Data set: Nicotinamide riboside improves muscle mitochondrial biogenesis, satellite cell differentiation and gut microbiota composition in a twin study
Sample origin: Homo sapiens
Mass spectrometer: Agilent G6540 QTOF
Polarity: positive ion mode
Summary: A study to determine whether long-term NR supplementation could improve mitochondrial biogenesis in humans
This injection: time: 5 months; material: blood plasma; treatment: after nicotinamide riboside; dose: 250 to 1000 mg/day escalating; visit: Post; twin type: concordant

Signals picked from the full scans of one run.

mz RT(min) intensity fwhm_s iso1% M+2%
464.187 3.88 1.1e3 4 - -
333.299 3.88 7.9e2 31 - -
257.222 3.89 5.3e2 13 - -
557.440 3.89 5.3e2 4 - -
281.090 3.89 4.6e2 11 - -
710.204 3.90 3.9e2 9 - -
200.128 3.90 3.8e2 9 - -
319.283 3.90 3.7e2 15 - -
352.324 3.90 3.6e2 4 - -
227.173 3.91 1.2e3 23 - -
181.169 3.91 3.9e2 24 - -
153.139 3.91 3.7e2 15 - -
288.290 3.92 2.0e3 64 - -
453.396 3.92 8.6e2 24 - -
365.343 3.92 6.0e2 7 - -
111.092 3.92 5.1e2 10 - -
672.524 3.92 4.3e2 23 - -
422.347 3.92 4.0e2 10 - -
122.055 3.93 8.6e2 8 - -
358.092 3.93 5.0e2 20 - -
395.356 3.94 1.1e3 48 - -
628.498 3.94 7.6e2 45 - -
272.233 3.94 6.4e2 4 - -
702.535 3.95 6.7e2 25 - -
392.287 3.95 5.5e2 8 - -
131.162 3.95 4.3e2 16 - -
325.197 3.95 4.3e2 6 - -
663.454 3.96 2.1e3 32 - -
139.123 3.96 1.6e3 28 - -
316.325 3.96 8.5e2 4 - -
557.444 3.96 8.4e2 12 - -
282.279 3.96 6.9e2 20 - -
222.113 3.96 5.3e2 14 - -
158.153 3.97 6.8e2 5 - -
122.094 3.97 5.1e2 5 - -
440.381 3.97 5.0e2 6 - -
141.065 3.97 5.0e2 7 - -
156.112 3.97 4.8e2 4 - -
396.358 3.97 4.7e2 15 - -
107.070 3.97 4.6e2 9 - -
